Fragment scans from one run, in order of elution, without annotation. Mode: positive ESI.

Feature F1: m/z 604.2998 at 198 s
118.098 | 4%
142.952 | 5%
145.062 | 4%
196.118 | 11%
197.121 | 4%
216.143 | 26%
217.149 | 3%
226.130 | 3%
234.157 | 10%
244.140 | 29%
245.145 | 5%
262.153 | 100%
263.152 | 9%
378.211 | 7%
406.205 | 6%
424.219 | 13%
425.231 | 4%

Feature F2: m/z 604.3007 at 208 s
97.038 | 7%
118.099 | 5%
127.051 | 6%
130.101 | 5%
145.064 | 6%
196.114 | 10%
197.121 | 4%
198.132 | 3%
216.144 | 24%
226.128 | 5%
234.156 | 8%
244.141 | 35%
245.141 | 3%
262.154 | 100%
263.157 | 21%
264.163 | 4%
424.220 | 13%
425.218 | 3%

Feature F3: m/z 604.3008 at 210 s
118.100 | 3%
130.098 | 6%
145.061 | 6%
196.116 | 7%
216.145 | 15%
217.141 | 3%
234.153 | 6%
244.141 | 28%
245.144 | 4%
262.153 | 100%
263.158 | 10%
406.217 | 3%
424.222 | 16%
586.295 | 3%

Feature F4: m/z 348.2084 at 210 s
101.080 | 9%
113.033 | 6%
127.133 | 6%
128.120 | 11%
129.115 | 13%
135.043 | 12%
137.057 | 8%
138.061 | 6%
141.122 | 7%
152.070 | 55%
155.109 | 7%
158.109 | 9%
173.144 | 100%
174.142 | 9%
175.134 | 7%
188.166 | 6%
201.142 | 8%
202.093 | 6%
217.155 | 6%
245.138 | 6%
250.092 | 6%
323.191 | 6%

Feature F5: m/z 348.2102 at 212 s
95.072 | 8%
101.084 | 15%
102.063 | 10%
110.078 | 13%
128.121 | 8%
129.113 | 24%
130.064 | 8%
148.075 | 14%
152.071 | 18%
153.056 | 13%
155.134 | 9%
168.085 | 6%
173.143 | 100%
174.148 | 18%
183.131 | 12%
187.088 | 7%
194.056 | 8%
201.144 | 13%
207.057 | 6%
247.146 | 15%
249.067 | 6%
267.092 | 7%

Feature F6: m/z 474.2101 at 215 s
133.045 | 19%
150.063 | 21%
161.091 | 8%
162.073 | 9%
164.086 | 8%
200.112 | 8%
202.089 | 10%
212.092 | 16%
220.107 | 25%
228.090 | 34%
230.099 | 13%
245.132 | 8%
248.117 | 16%
258.101 | 31%
276.117 | 100%
277.111 | 18%
278.122 | 7%
294.128 | 68%
295.127 | 14%
295.153 | 11%
410.181 | 16%
456.195 | 15%

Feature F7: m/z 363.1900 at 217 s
108.063 | 4%
119.061 | 21%
123.055 | 14%
136.087 | 100%
137.088 | 15%
147.060 | 23%
152.073 | 3%
156.111 | 3%
165.069 | 71%
166.071 | 6%
169.079 | 3%
176.122 | 4%
182.099 | 37%
193.023 | 3%
205.100 | 4%
218.107 | 3%
263.114 | 6%
272.151 | 5%

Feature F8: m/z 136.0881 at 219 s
107.056 | 23%
110.045 | 100%
110.075 | 11%
117.069 | 10%
119.046 | 74%
119.089 | 9%

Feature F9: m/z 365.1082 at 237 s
129.116 | 5%
131.998 | 6%
134.079 | 5%
151.034 | 4%
152.073 | 7%
156.998 | 12%
161.978 | 5%
165.021 | 5%
168.110 | 4%
175.007 | 47%
175.995 | 10%
193.020 | 100%
194.005 | 20%
195.009 | 9%
211.035 | 35%
217.027 | 5%
218.006 | 10%
219.060 | 6%
220.065 | 4%
261.055 | 18%
279.068 | 15%
280.060 | 4%

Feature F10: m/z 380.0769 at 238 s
115.969 | 11%
125.971 | 9%
131.965 | 9%
131.999 | 8%
156.995 | 38%
175.008 | 50%
175.992 | 38%
193.018 | 100%
194.006 | 97%
208.025 | 7%
208.991 | 7%
211.031 | 34%
216.986 | 9%
218.008 | 21%
220.014 | 11%
232.994 | 9%
234.999 | 9%
250.006 | 9%
261.050 | 13%
262.038 | 8%
279.068 | 10%
293.043 | 12%

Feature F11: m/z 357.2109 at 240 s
127.098 | 10%
132.074 | 10%
136.936 | 10%
149.074 | 11%
155.096 | 12%
156.994 | 11%
171.094 | 16%
172.960 | 10%
175.008 | 19%
187.125 | 100%
190.969 | 19%
193.022 | 23%
194.007 | 20%
216.015 | 10%
229.139 | 59%
240.148 | 12%
244.149 | 12%
251.140 | 10%
273.000 | 11%
277.019 | 17%
286.179 | 15%
334.176 | 11%

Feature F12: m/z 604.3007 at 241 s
118.100 | 8%
130.101 | 37%
145.064 | 11%
159.036 | 7%
180.119 | 8%
196.118 | 16%
198.129 | 17%
216.145 | 32%
218.155 | 8%
234.155 | 23%
244.141 | 36%
245.144 | 9%
262.154 | 100%
263.165 | 14%
285.131 | 8%
296.140 | 7%
339.984 | 10%
340.689 | 8%
345.151 | 7%
351.153 | 8%
373.162 | 7%
424.223 | 15%

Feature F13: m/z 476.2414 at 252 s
127.096 | 15%
133.075 | 22%
139.061 | 9%
142.101 | 18%
181.078 | 6%
182.062 | 6%
187.126 | 100%
187.155 | 7%
188.125 | 8%
215.124 | 24%
226.104 | 13%
227.086 | 58%
228.091 | 7%
244.111 | 16%
248.118 | 7%
268.133 | 5%
274.129 | 5%
293.700 | 5%
326.195 | 5%
342.162 | 5%
344.208 | 11%
473.262 | 5%

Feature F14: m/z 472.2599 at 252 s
115.093 | 9%
127.096 | 7%
140.096 | 7%
148.074 | 8%
152.093 | 8%
167.113 | 9%
170.066 | 8%
180.106 | 7%
187.088 | 14%
187.125 | 16%
205.102 | 25%
208.133 | 7%
209.111 | 19%
226.137 | 9%
227.125 | 7%
240.166 | 11%
251.132 | 16%
268.159 | 13%
280.169 | 10%
308.163 | 11%
343.201 | 24%
472.261 | 100%

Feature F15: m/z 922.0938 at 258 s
136.948 | 3%
137.072 | 3%
330.974 | 3%
332.913 | 6%
335.720 | 3%
350.924 | 4%
355.145 | 3%
385.186 | 3%
398.958 | 3%
416.910 | 5%
430.899 | 18%
432.922 | 3%
456.245 | 3%
531.172 | 3%
618.349 | 3%
648.143 | 4%
790.053 | 4%
861.792 | 3%
922.098 | 100%

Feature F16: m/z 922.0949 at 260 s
142.958 | 3%
217.143 | 3%
223.054 | 3%
301.170 | 3%
316.943 | 3%
331.183 | 5%
332.917 | 8%
338.929 | 3%
350.930 | 13%
380.683 | 3%
383.657 | 3%
414.156 | 3%
416.908 | 3%
430.794 | 4%
430.902 | 24%
436.928 | 3%
448.899 | 3%
480.207 | 3%
528.894 | 3%
530.343 | 3%
790.058 | 4%
922.098 | 100%

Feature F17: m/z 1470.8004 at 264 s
98.995 | 17%
196.979 | 60%
251.047 | 15%
294.964 | 100%
296.972 | 8%
349.022 | 8%
392.951 | 95%
394.953 | 10%
447.005 | 6%
490.938 | 97%
492.936 | 5%
501.082 | 5%
588.925 | 54%
686.914 | 41%
688.919 | 5%
740.955 | 5%
784.906 | 29%
786.921 | 5%
882.892 | 14%
980.862 | 9%
980.921 | 6%
1078.861 | 6%

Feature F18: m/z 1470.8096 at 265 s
98.992 | 5%
153.054 | 7%
196.980 | 62%
251.039 | 10%
252.033 | 3%
294.966 | 63%
349.027 | 5%
392.951 | 100%
394.943 | 3%
414.928 | 3%
447.011 | 4%
490.937 | 65%
492.946 | 4%
588.923 | 35%
686.914 | 27%
784.906 | 15%
882.876 | 12%
980.850 | 4%
1078.855 | 4%
1176.843 | 5%

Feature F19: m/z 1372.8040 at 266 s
98.992 | 6%
153.049 | 5%
196.980 | 39%
251.042 | 14%
294.965 | 70%
295.976 | 4%
349.027 | 5%
392.899 | 4%
392.953 | 100%
414.934 | 6%
490.937 | 63%
586.179 | 3%
588.929 | 24%
642.979 | 4%
686.915 | 26%
734.131 | 3%
784.895 | 12%
860.964 | 3%
882.896 | 6%
884.856 | 3%
980.882 | 3%
1078.895 | 5%

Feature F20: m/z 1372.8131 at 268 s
98.992 | 8%
153.050 | 4%
196.980 | 75%
201.109 | 3%
283.081 | 3%
292.189 | 3%
294.218 | 3%
294.966 | 77%
392.950 | 100%
394.953 | 4%
430.912 | 4%
490.935 | 47%
491.951 | 5%
588.931 | 40%
686.905 | 18%
687.027 | 4%
784.907 | 9%
882.873 | 7%

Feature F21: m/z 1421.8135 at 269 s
98.996 | 15%
100.997 | 5%
153.056 | 6%
185.109 | 5%
196.978 | 100%
292.192 | 8%
294.968 | 89%
349.034 | 9%
392.953 | 81%
394.961 | 5%
447.009 | 9%
490.941 | 53%
587.349 | 5%
588.924 | 39%
641.837 | 4%
686.906 | 27%
778.164 | 4%
784.894 | 17%
882.881 | 14%
980.854 | 9%
1078.865 | 8%
1362.897 | 4%

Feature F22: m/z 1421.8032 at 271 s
193.062 | 4%
196.980 | 100%
247.182 | 4%
251.039 | 5%
294.966 | 56%
349.024 | 8%
392.900 | 3%
392.952 | 55%
447.007 | 4%
490.937 | 55%
512.908 | 3%
528.879 | 7%
542.057 | 3%
588.920 | 39%
589.002 | 5%
634.854 | 7%
686.906 | 20%
784.916 | 17%
877.310 | 4%
882.869 | 10%
980.867 | 10%
1078.851 | 4%

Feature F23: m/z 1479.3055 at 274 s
98.994 | 11%
196.979 | 100%
291.039 | 7%
294.965 | 96%
311.996 | 9%
349.035 | 8%
392.953 | 42%
393.954 | 7%
414.870 | 7%
479.083 | 7%
490.935 | 26%
588.921 | 30%
590.924 | 7%
596.907 | 8%
686.932 | 8%
688.917 | 7%
708.900 | 10%
801.905 | 8%
808.851 | 7%
1078.838 | 6%
1176.822 | 8%
1193.878 | 11%

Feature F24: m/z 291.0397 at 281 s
98.994 | 43%
101.033 | 100%
111.021 | 11%
119.062 | 6%
120.092 | 9%
121.074 | 6%
129.030 | 56%
130.038 | 10%
136.940 | 8%
139.047 | 6%
157.028 | 47%
158.034 | 10%
163.122 | 7%
169.114 | 13%
175.040 | 49%
176.046 | 12%
190.981 | 10%
230.159 | 41%
247.163 | 6%
258.161 | 9%
275.172 | 16%
276.169 | 10%

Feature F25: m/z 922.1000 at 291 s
143.091 | 4%
215.032 | 3%
234.938 | 4%
240.942 | 6%
294.965 | 4%
332.924 | 12%
338.933 | 5%
350.926 | 29%
369.935 | 3%
416.905 | 4%
430.903 | 14%
445.877 | 8%
448.922 | 8%
483.114 | 3%
531.773 | 4%
532.016 | 4%
532.158 | 3%
533.031 | 3%
534.855 | 3%
922.090 | 100%

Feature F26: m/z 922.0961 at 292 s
235.987 | 4%
258.949 | 3%
316.948 | 4%
327.717 | 4%
329.688 | 3%
331.220 | 4%
332.922 | 4%
348.146 | 4%
350.930 | 18%
365.900 | 4%
369.069 | 3%
407.761 | 5%
416.899 | 6%
430.901 | 27%
445.865 | 5%
456.203 | 3%
482.794 | 4%
532.312 | 3%
677.422 | 3%
790.060 | 4%
922.098 | 100%

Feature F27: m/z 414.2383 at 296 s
105.045 | 9%
106.861 | 11%
120.976 | 100%
138.992 | 11%
143.097 | 10%
149.072 | 13%
149.094 | 8%
155.095 | 11%
169.112 | 13%
171.093 | 41%
184.911 | 9%
218.955 | 11%
220.952 | 11%
240.157 | 8%
244.151 | 67%
245.138 | 12%
254.972 | 26%
301.179 | 12%
311.203 | 11%
312.196 | 9%
322.986 | 8%
336.935 | 10%

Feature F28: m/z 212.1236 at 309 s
101.048 | 8%
114.099 | 7%
125.036 | 6%
125.083 | 100%
126.083 | 13%
138.115 | 16%
138.903 | 5%
149.009 | 5%
153.087 | 7%
156.091 | 5%
162.934 | 6%
166.116 | 8%
183.165 | 5%
184.117 | 6%
184.986 | 7%
195.090 | 12%
202.994 | 8%

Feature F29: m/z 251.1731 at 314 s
95.070 | 9%
110.081 | 100%
120.090 | 6%
122.036 | 5%
131.100 | 5%
138.075 | 8%
139.137 | 6%
155.002 | 7%
166.083 | 5%
170.133 | 7%
177.090 | 6%
178.151 | 40%
179.156 | 8%
195.128 | 7%
206.157 | 5%
209.158 | 5%
223.177 | 24%
225.112 | 6%
233.009 | 7%
233.159 | 5%
234.149 | 16%
251.174 | 58%

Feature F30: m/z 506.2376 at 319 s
127.048 | 6%
136.087 | 9%
148.084 | 19%
161.077 | 9%
165.068 | 25%
166.075 | 10%
173.102 | 6%
182.100 | 20%
187.088 | 11%
194.104 | 18%
214.103 | 6%
251.184 | 8%
260.119 | 14%
280.145 | 39%
281.155 | 17%
308.142 | 46%
309.148 | 13%
323.164 | 9%
326.155 | 100%
407.151 | 57%
408.161 | 18%
488.221 | 9%

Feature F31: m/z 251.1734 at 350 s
95.068 | 4%
110.081 | 100%
111.078 | 5%
178.151 | 33%
179.150 | 6%
190.150 | 4%
206.149 | 3%
223.175 | 7%
234.154 | 7%
251.172 | 31%

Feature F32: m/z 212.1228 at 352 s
98.073 | 6%
103.053 | 6%
104.066 | 6%
114.103 | 9%
125.081 | 100%
126.081 | 9%
136.099 | 11%
140.922 | 5%
153.081 | 15%
154.943 | 5%
155.150 | 5%
164.959 | 6%
166.964 | 7%
168.073 | 11%
177.003 | 5%
183.139 | 6%
184.969 | 14%
186.083 | 5%
195.095 | 55%
200.988 | 5%
202.988 | 12%
206.949 | 5%

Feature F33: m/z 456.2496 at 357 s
127.048 | 6%
132.114 | 9%
143.070 | 4%
144.115 | 5%
145.063 | 3%
164.122 | 6%
210.133 | 11%
212.149 | 13%
230.161 | 53%
231.164 | 7%
248.172 | 7%
258.157 | 56%
259.158 | 6%
276.171 | 100%
277.174 | 15%
392.230 | 7%
438.234 | 7%

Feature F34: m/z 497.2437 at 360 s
96.054 | 7%
98.064 | 9%
98.108 | 11%
126.065 | 32%
129.112 | 22%
138.065 | 100%
144.081 | 37%
168.080 | 39%
172.801 | 7%
195.113 | 9%
199.117 | 9%
204.107 | 47%
205.108 | 7%
269.024 | 7%
276.132 | 10%
283.050 | 7%
289.123 | 7%
371.281 | 7%
388.857 | 7%
415.074 | 7%
419.026 | 8%
450.825 | 7%

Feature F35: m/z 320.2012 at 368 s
98.067 | 10%
100.083 | 6%
107.111 | 9%
109.046 | 6%
123.128 | 6%
132.117 | 7%
134.071 | 6%
136.085 | 12%
136.110 | 8%
141.114 | 6%
150.105 | 8%
154.103 | 6%
163.158 | 6%
184.133 | 6%
197.120 | 6%
233.153 | 13%
234.152 | 9%
242.958 | 6%
261.148 | 100%
262.150 | 38%
286.154 | 6%
320.200 | 23%

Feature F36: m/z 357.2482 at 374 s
129.113 | 13%
130.097 | 11%
136.073 | 7%
138.098 | 9%
143.076 | 7%
147.086 | 14%
147.122 | 9%
154.098 | 6%
169.118 | 7%
183.129 | 100%
183.163 | 19%
184.173 | 6%
196.087 | 6%
203.985 | 6%
228.187 | 7%
228.915 | 11%
234.990 | 8%
237.039 | 6%
238.189 | 6%
246.201 | 14%
267.017 | 7%
357.247 | 40%

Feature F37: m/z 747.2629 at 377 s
98.993 | 15%
109.042 | 9%
127.051 | 48%
128.059 | 12%
171.021 | 8%
191.041 | 7%
207.033 | 12%
225.039 | 100%
226.043 | 12%
243.054 | 34%
244.066 | 6%
247.084 | 8%
252.123 | 7%
262.917 | 6%
328.148 | 8%
395.158 | 6%
405.116 | 13%
408.146 | 6%
538.817 | 6%
564.323 | 6%
647.176 | 7%
648.313 | 9%

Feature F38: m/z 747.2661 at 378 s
98.991 | 11%
110.046 | 8%
112.051 | 8%
127.049 | 37%
136.073 | 8%
145.064 | 9%
171.020 | 7%
189.132 | 7%
202.095 | 9%
205.102 | 8%
207.024 | 18%
216.114 | 7%
225.038 | 100%
243.048 | 17%
262.140 | 9%
269.964 | 6%
273.145 | 9%
399.927 | 7%
405.120 | 20%
462.064 | 7%
599.275 | 7%
665.087 | 8%

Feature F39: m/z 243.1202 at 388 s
109.052 | 6%
119.093 | 6%
120.092 | 4%
132.076 | 9%
141.059 | 4%
141.080 | 17%
148.819 | 4%
164.082 | 6%
169.115 | 5%
173.132 | 5%
178.076 | 4%
184.115 | 7%
197.110 | 100%
198.112 | 22%
225.107 | 8%
226.108 | 5%

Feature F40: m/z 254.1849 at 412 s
98.070 | 5%
122.107 | 5%
125.082 | 10%
166.160 | 3%
167.132 | 20%
193.122 | 3%
194.143 | 4%
195.132 | 100%
196.138 | 14%
254.183 | 16%

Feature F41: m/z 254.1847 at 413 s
98.068 | 3%
125.082 | 8%
154.088 | 4%
167.133 | 17%
194.145 | 8%
195.131 | 100%
196.135 | 18%
254.187 | 16%

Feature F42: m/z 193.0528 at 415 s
98.062 | 7%
104.954 | 6%
107.058 | 5%
110.942 | 7%
111.018 | 100%
111.998 | 5%
113.026 | 5%
129.032 | 24%
130.033 | 5%
135.059 | 7%
138.977 | 5%
139.014 | 42%
140.101 | 5%
157.024 | 10%

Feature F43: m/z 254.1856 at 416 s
98.069 | 5%
125.081 | 8%
167.132 | 19%
194.144 | 6%
195.131 | 100%
196.135 | 11%
254.185 | 17%

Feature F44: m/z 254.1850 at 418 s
125.082 | 12%
167.133 | 20%
168.139 | 4%
194.145 | 4%
195.131 | 100%
196.133 | 12%
254.184 | 19%

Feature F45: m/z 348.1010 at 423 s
97.039 | 10%
128.067 | 5%
129.104 | 8%
136.075 | 100%
137.064 | 7%
152.065 | 5%
154.102 | 5%
155.098 | 85%
171.165 | 5%
208.078 | 6%
208.976 | 8%
216.066 | 7%
223.199 | 6%
235.020 | 5%
247.159 | 6%
250.108 | 6%
267.040 | 6%
348.100 | 7%

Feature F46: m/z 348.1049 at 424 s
98.991 | 6%
122.076 | 4%
122.982 | 5%
127.100 | 7%
130.918 | 3%
136.076 | 100%
137.079 | 12%
137.125 | 4%
148.068 | 4%
155.099 | 34%
156.083 | 5%
156.119 | 5%
161.026 | 3%
170.092 | 5%
172.168 | 5%
176.040 | 5%
183.019 | 3%
195.033 | 3%
209.054 | 4%
248.978 | 4%
267.032 | 6%
348.102 | 4%

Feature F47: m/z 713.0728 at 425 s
169.002 | 9%
223.033 | 9%
230.999 | 11%
249.012 | 19%
256.990 | 11%
267.027 | 32%
285.040 | 12%
317.039 | 13%
319.029 | 8%
328.976 | 23%
335.056 | 12%
346.998 | 27%
365.007 | 20%
379.057 | 9%
387.023 | 12%
405.034 | 42%
407.155 | 9%
423.050 | 100%
424.053 | 35%
441.063 | 8%
497.315 | 10%
521.041 | 16%

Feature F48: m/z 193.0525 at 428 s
107.066 | 4%
111.019 | 100%
115.011 | 11%
129.030 | 25%
130.034 | 3%
135.056 | 11%
139.017 | 79%
141.022 | 6%
149.099 | 3%
157.031 | 9%

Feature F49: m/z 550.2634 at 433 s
98.028 | 5%
104.064 | 4%
107.053 | 3%
120.092 | 100%
121.099 | 13%
131.061 | 7%
164.940 | 4%
166.102 | 72%
167.103 | 14%
174.066 | 5%
176.031 | 5%
186.989 | 5%
188.089 | 8%
189.099 | 3%
212.032 | 7%
215.028 | 4%
221.121 | 3%
248.125 | 4%
255.024 | 4%
362.183 | 3%
387.166 | 4%

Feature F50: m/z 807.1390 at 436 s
161.033 | 5%
166.101 | 20%
205.023 | 7%
211.046 | 7%
223.030 | 8%
267.027 | 24%
286.042 | 5%
303.072 | 6%
317.042 | 6%
319.033 | 7%
335.062 | 8%
337.047 | 6%
361.039 | 5%
368.966 | 8%
379.047 | 5%
387.025 | 7%
405.034 | 31%
423.046 | 100%
424.053 | 17%
441.065 | 5%
597.173 | 7%
615.171 | 5%

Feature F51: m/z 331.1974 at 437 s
103.067 | 6%
120.052 | 4%
120.091 | 100%
121.094 | 12%
123.103 | 3%
131.069 | 12%
140.117 | 5%
148.083 | 5%
149.076 | 4%
166.101 | 44%
189.021 | 4%
226.155 | 3%
255.130 | 4%

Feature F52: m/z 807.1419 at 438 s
166.102 | 6%
203.010 | 4%
205.018 | 6%
231.007 | 11%
234.085 | 5%
249.016 | 6%
267.028 | 19%
273.061 | 6%
285.038 | 8%
317.044 | 10%
335.069 | 12%
336.061 | 4%
337.040 | 8%
361.041 | 5%
379.051 | 6%
387.021 | 8%
405.034 | 38%
406.041 | 5%
423.047 | 100%
424.049 | 13%
425.052 | 6%
441.058 | 12%

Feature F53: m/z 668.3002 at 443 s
120.086 | 7%
127.050 | 10%
145.065 | 9%
148.089 | 13%
182.100 | 19%
188.090 | 18%
201.955 | 7%
215.037 | 61%
263.977 | 8%
280.146 | 14%
284.976 | 8%
308.142 | 15%
309.140 | 7%
326.154 | 100%
394.011 | 7%
407.159 | 8%
431.343 | 7%
604.286 | 11%
622.030 | 8%
622.088 | 63%
623.081 | 12%
650.305 | 8%

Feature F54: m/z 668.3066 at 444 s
131.065 | 7%
148.087 | 10%
167.099 | 8%
182.091 | 8%
183.104 | 7%
187.128 | 8%
189.099 | 7%
194.103 | 13%
215.036 | 100%
217.050 | 9%
239.991 | 8%
260.124 | 10%
280.144 | 17%
281.129 | 9%
290.122 | 8%
308.139 | 18%
321.980 | 8%
326.154 | 64%
328.147 | 12%
332.156 | 9%
346.171 | 9%
622.090 | 33%

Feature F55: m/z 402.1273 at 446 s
107.069 | 7%
129.030 | 9%
137.012 | 6%
147.042 | 12%
157.028 | 8%
163.017 | 6%
166.013 | 10%
175.038 | 10%
180.018 | 9%
180.096 | 6%
188.088 | 8%
189.024 | 100%
191.016 | 10%
193.049 | 10%
198.027 | 10%
201.029 | 5%
205.092 | 8%
211.169 | 9%
212.026 | 35%
221.030 | 15%
264.166 | 7%
274.120 | 9%

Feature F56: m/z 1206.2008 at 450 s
210.072 | 4%
215.042 | 5%
268.100 | 3%
392.035 | 4%
394.017 | 19%
436.018 | 9%
438.015 | 100%
439.022 | 18%
630.068 | 4%

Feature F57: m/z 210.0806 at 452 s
110.077 | 5%
111.018 | 100%
112.019 | 6%
129.032 | 38%
130.035 | 6%
135.034 | 4%
139.015 | 79%
140.017 | 7%
141.007 | 7%
144.999 | 5%
154.947 | 6%
155.086 | 4%
157.027 | 27%
164.085 | 4%
166.168 | 5%
167.074 | 5%
177.028 | 4%
184.987 | 4%
190.970 | 5%

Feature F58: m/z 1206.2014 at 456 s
210.082 | 5%
215.037 | 4%
348.003 | 3%
394.017 | 24%
395.039 | 4%
407.081 | 3%
436.013 | 8%
438.014 | 100%
439.015 | 18%
440.020 | 9%
630.041 | 5%

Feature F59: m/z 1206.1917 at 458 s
210.081 | 7%
215.035 | 8%
267.171 | 3%
394.023 | 40%
395.024 | 6%
436.012 | 8%
438.016 | 100%
439.019 | 20%
440.024 | 8%

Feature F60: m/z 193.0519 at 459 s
105.075 | 3%
107.057 | 11%
111.018 | 100%
111.039 | 12%
112.019 | 7%
113.025 | 3%
129.030 | 23%
134.027 | 4%
135.061 | 9%
139.017 | 42%
139.106 | 3%
147.038 | 4%
152.049 | 3%

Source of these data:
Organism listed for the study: Colostethus panamansis
MS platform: maXis
Extract: ethyl acetate
Medium: R2A broth
Setting: dorsal skin
Project: 3D molecular cartography of the Panamanian rocket frog Colostethus panamansis (Dendrobatidae)
Keywords: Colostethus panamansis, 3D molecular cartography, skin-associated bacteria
